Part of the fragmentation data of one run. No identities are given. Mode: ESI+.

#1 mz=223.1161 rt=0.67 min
strong (>30%): 176.107
medium (5-30%): 158.097 177.111 223.116 118.064 119.075 117.057
weak (<5%): 120.079 159.099 143.073 178.117 119.155 155.107 176.213 112.038 103.053 113.966 170.955 131.049 123.086 132.090 130.063

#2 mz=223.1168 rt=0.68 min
strong (>30%): 176.107
medium (5-30%): 177.111 119.073 158.097 223.116
weak (<5%): 176.072 118.064 120.079 131.052 130.065 143.072 103.052 117.068 132.083 176.038 115.054 75.063 202.120 210.144 91.054

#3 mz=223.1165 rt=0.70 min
strong (>30%): 176.108
medium (5-30%): 177.111 158.097 119.072 223.114
weak (<5%): 120.081 159.096 118.064 143.074 117.066 131.076 107.051 130.069 132.080 86.060 116.056 103.052 178.120 145.954

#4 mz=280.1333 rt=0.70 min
strong (>30%): 136.077 116.072
medium (5-30%): 116.048 189.963 119.049 177.168 121.062 116.109 137.078 137.994 139.129 264.100 260.963 261.144 179.036 226.004 228.056 150.062 152.152 159.008 194.986 215.135 114.055 233.067 177.023 219.127 278.156 111.100 125.069 262.066 174.075 258.101 263.234

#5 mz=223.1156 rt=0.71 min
strong (>30%): 176.108
medium (5-30%): 158.097 177.112 119.073
weak (<5%): 223.117 143.072 120.080 131.048 118.061 117.064 159.102 129.072 132.080 178.104 103.055

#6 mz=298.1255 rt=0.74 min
strong (>30%): 298.124
medium (5-30%): 233.078 155.085 156.022 108.059 196.016 213.980 169.162 274.993 219.018 177.110 194.081 237.043 153.071 176.039 252.049 256.987 261.137 247.907 279.235

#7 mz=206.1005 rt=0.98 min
strong (>30%): 188.071
medium (5-30%): 146.060 189.075 159.095 144.079 118.066
weak (<5%): 132.082 170.066 147.061 143.076 206.101 130.062 145.081 190.088 119.066 133.085 117.068 194.951 144.042 161.099 129.881

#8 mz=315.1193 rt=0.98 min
strong (>30%): 149.059
medium (5-30%): 150.065 105.034 283.032 219.038 265.020
weak (<5%): 223.025 159.012 180.098 115.043 212.042 260.960 135.119 203.999 214.971 285.078 198.990 257.004 277.129 192.035 231.038 249.003 197.983 242.032 175.031 198.115 165.063 170.993

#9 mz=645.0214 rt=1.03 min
strong (>30%): 645.014
medium (5-30%): 269.759 385.382 424.894 579.038 149.058 420.932 461.108 467.034 466.978 487.490 83.022 285.975 510.143 515.100 273.935 514.204 374.911 451.875 494.930 499.031 568.895 264.970 364.867 412.128 440.365 493.897 546.479 476.772 567.507

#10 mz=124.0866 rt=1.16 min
strong (>30%): 124.085
medium (5-30%): 84.963 84.041

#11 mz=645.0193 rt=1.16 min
strong (>30%): 467.316 352.244 268.914 391.880 462.933 634.201 346.827 509.319 412.827 497.958 319.044 393.412 554.945 246.117 270.980 415.984 482.506 511.082 290.895 345.951 382.905 282.904 502.261 623.178 371.082 406.977

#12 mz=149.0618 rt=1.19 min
strong (>30%): 149.061
medium (5-30%): 105.034 138.040 113.062 132.006 112.050 105.008 124.990 129.022 138.990
weak (<5%): 130.053 123.078 107.059

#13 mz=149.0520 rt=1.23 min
strong (>30%): 105.034 106.037 137.986 101.007 116.017 97.988 122.021 108.054

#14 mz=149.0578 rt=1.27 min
strong (>30%): 149.060 105.035
medium (5-30%): 107.952
weak (<5%): 99.006 123.025 88.014 132.002

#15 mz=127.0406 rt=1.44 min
strong (>30%): 127.039 84.959
medium (5-30%): 102.972
weak (<5%): 110.015 82.064 99.021 85.041 125.035 125.159 112.976 112.959

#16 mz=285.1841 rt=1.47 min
strong (>30%): 142.123
medium (5-30%): 285.180 143.124 261.980 140.021 256.992 274.094 86.062 206.097 164.924 177.791 143.103 262.994 210.008 237.027 234.992
weak (<5%): 259.046 142.085 167.119 254.147 265.027 240.947 243.996 158.988 165.100 205.008 213.135 256.202

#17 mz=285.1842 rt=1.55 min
strong (>30%): 142.123
medium (5-30%): 282.023 124.117 267.154 87.061 195.052 262.056 282.045
weak (<5%): 126.134 250.954 163.149 116.068 262.953 140.071 222.114 252.210 183.030 248.251 208.035 209.998 175.046 191.176 143.069 99.043 175.971 283.000 113.967 143.133 244.252 200.996 243.027 264.006 114.029 144.130

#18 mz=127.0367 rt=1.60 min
strong (>30%): 127.040
medium (5-30%): 84.961 120.986 109.036 82.073 102.970

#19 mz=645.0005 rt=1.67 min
strong (>30%): 622.031 488.945 333.191 149.062 182.920 479.900 474.821 514.078 595.682 251.131 266.117 323.086 392.920 539.329 531.197 463.990 467.925 509.822
medium (5-30%): 538.266 411.082 337.109 514.860 555.355

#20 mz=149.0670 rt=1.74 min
strong (>30%): 105.033 127.001 137.034 145.010 109.076 135.005 131.932 99.922 132.008

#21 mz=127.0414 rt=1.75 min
strong (>30%): 127.039
medium (5-30%): 84.958 102.971 83.873 124.990 113.022
weak (<5%): 83.048 110.973 120.960 121.067 84.038

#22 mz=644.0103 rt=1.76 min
strong (>30%): 644.005
medium (5-30%): 603.113 588.857 204.081 162.043 497.591 507.217 494.488 267.156 211.108 319.974 278.113 306.910 512.414 505.447 546.124 561.262 423.487
weak (<5%): 641.014 351.799 608.206 353.976 567.808 401.972 419.919 566.828 642.327 371.971

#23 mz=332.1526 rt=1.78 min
strong (>30%): 149.062
medium (5-30%): 105.031 150.064 315.142 134.012 232.062 239.246 95.044 158.093 268.887 284.907 172.118 190.048 257.104 164.982 149.038 285.174 279.017 287.079 313.180 240.239 242.949 293.033 302.939
weak (<5%): 313.282

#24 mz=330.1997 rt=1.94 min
strong (>30%): 149.060 86.097
medium (5-30%): 156.079 312.187 126.055 274.159 150.062 270.152 265.135 205.097 242.992 285.041 204.972 268.073 229.932 330.196 161.061 294.184 185.997 128.969 308.127 327.933 137.066 191.104 205.976 312.940 255.102 263.973 98.061 125.095 219.045 263.919 261.106
weak (<5%): 237.007 119.049 213.124

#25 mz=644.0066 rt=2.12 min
strong (>30%): 644.006
medium (5-30%): 460.367 440.999 496.964 326.160 387.703 523.942 641.002 302.067 560.537 328.134 133.044 348.134 500.090 502.443 522.148 492.651 503.046 315.146 347.126 505.779 622.008 203.101 330.165 344.957 375.051 396.828 638.364 485.056 513.079 559.996 179.038 287.054 346.978 373.145 443.096

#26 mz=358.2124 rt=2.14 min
strong (>30%): 142.123
medium (5-30%): 358.212 156.079 142.103 245.129 333.742 310.211 200.034 239.173 267.178 356.195 163.076 195.118 217.132
weak (<5%): 167.097 169.146 234.986 274.162 115.085 228.978 291.047 143.131 333.857 145.003 318.019 293.174 116.068 240.177 322.775 285.098 122.056 205.012 86.058 126.058 215.146 312.200

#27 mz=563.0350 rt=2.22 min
strong (>30%): 293.012
medium (5-30%): 294.021 295.013 311.025 156.006 529.947 418.668 542.889 456.001 460.999 559.076 549.994 189.088 493.445 538.012 101.067 471.698 380.081 554.252 342.125 374.048 384.069 489.168 434.000 235.973 276.992 425.188 172.118 271.022 221.152 229.160 363.006 249.148 374.928 524.901 261.121

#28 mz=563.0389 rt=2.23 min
strong (>30%): 293.016 295.011
medium (5-30%): 294.017 271.029 292.968 428.096 116.076 419.880 250.023 469.538 78.075 239.037 144.064 93.033 180.014 293.991 337.109 516.923 229.051 231.996 393.924 345.029 365.141 155.082 177.060 295.106 339.101 191.015 274.896 296.208 497.040 335.118 404.686 533.060 176.089 296.024

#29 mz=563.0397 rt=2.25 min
strong (>30%): 293.016
medium (5-30%): 271.025 271.057 292.983 294.052 294.018 305.980 489.934 321.026 500.014 132.040 326.988 425.477 244.133 295.020 397.946 462.784 75.044 175.117 507.139 491.058 81.069 359.937 466.948 457.431 249.111 409.424 311.025 347.983 529.006 277.904 293.112 433.148 454.163 298.168 426.245

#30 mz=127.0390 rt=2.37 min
strong (>30%): 127.040 84.958
medium (5-30%): 108.046 102.970 86.965 82.063 84.901 85.961

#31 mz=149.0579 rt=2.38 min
strong (>30%): 149.060
medium (5-30%): 105.035 126.976 125.055 98.996 101.985 78.036 97.005
weak (<5%): 141.094

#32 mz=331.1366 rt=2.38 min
strong (>30%): 149.061
medium (5-30%): 116.071 257.098 222.961 111.069 127.037 117.061 250.040 283.172 112.058 85.027 110.086 204.082 232.945 257.072 168.105 295.155 150.060 243.152 166.043 102.035 162.092 215.923 298.095
weak (<5%): 168.954 297.930 84.939 231.015 309.125 329.054 263.966

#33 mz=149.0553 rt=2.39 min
strong (>30%): 105.032 132.004 135.984 137.023 78.998 97.006 121.051 133.058 122.019

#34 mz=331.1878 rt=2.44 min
strong (>30%): 149.060 184.133 313.177
medium (5-30%): 111.069 331.185 185.135 110.068 315.224 195.116 273.053 213.164 243.026 261.126 243.131 314.186 126.060 142.090 169.123 238.000 157.068 173.129 178.053 207.128 307.954 243.096 257.128 171.147 242.147 272.103 323.239 163.059 170.079 262.127
weak (<5%): 254.967 299.923 321.134

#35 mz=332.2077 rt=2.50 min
strong (>30%): 149.060 332.210
medium (5-30%): 105.037 162.108 266.947 89.062 165.011 169.025 86.098 222.008 130.061 287.086 85.029 150.053 180.135 275.113 246.993 109.099 158.998 256.982 205.097 209.035 298.190 312.047 262.911 317.125 147.085 303.898
weak (<5%): 149.103

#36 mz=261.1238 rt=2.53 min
strong (>30%): 244.099 145.078
medium (5-30%): 217.130 245.098 243.116 169.078 202.098 183.099 156.072 182.092 200.124 203.089 239.137 143.075 226.048 85.105 167.072 127.051 218.130 93.903 128.017 144.077 215.122 216.119 173.048 118.063 138.086 188.101 201.075 162.007 187.102 167.106 174.096 222.984 240.028 249.933

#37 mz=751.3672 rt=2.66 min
strong (>30%): 366.140 204.089 168.067 138.054
medium (5-30%): 545.293 367.148 186.075 126.054 144.066 751.369 181.096 547.307 426.240 427.253 546.285 338.091 590.322 589.828 622.026 588.842 199.102
weak (<5%): 217.069 294.178 381.161 538.354 324.180 644.005 733.183 225.159 638.823 357.029 449.128 653.396 699.758 181.049 230.075

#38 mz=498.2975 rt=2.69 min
strong (>30%): 498.296
medium (5-30%): 206.119 128.107 332.239 129.112 277.192
weak (<5%): 496.222 276.162 495.267 242.025 177.056 294.861 350.242 469.033 163.036 202.984 472.106 339.197 374.428 453.151 321.120 367.181 379.216 333.213 167.079 206.048 495.194 121.069 461.086 223.147 346.101 259.176 315.130 328.965 426.235 292.209

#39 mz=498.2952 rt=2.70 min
strong (>30%): 498.297 128.107
medium (5-30%): 206.119 205.133 129.111
weak (<5%): 277.192 350.239 495.285 332.234 107.052 283.112 225.127 425.239 278.191 129.148 173.127 351.238 207.119 249.097 480.119 426.240 354.994 308.947 280.193 183.125 322.061 383.154 315.144 423.915 166.064 480.039 496.295 276.161 363.740 442.077 128.075

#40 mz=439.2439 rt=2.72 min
strong (>30%): 292.204 147.044 439.244 204.102
medium (5-30%): 148.047 119.049 293.198 275.182 294.221 203.122 206.114 256.066 218.106 276.185 172.143 219.116 293.170 177.058 422.171 323.094 423.230 287.147 265.033 145.030 383.383 115.051 184.063 213.057 437.228 226.050 294.171 378.838 116.067 274.196 284.943 313.109

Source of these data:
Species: Homo sapiens
MS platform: impact
Study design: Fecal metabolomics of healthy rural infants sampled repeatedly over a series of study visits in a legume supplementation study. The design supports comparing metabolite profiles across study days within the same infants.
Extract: ethanol-water (9:1)
Clinical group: healthy
Time: day 2
Method: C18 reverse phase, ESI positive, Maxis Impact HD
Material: feces
Project: Malawi Legume Study
Keywords: Stool, metabolomics
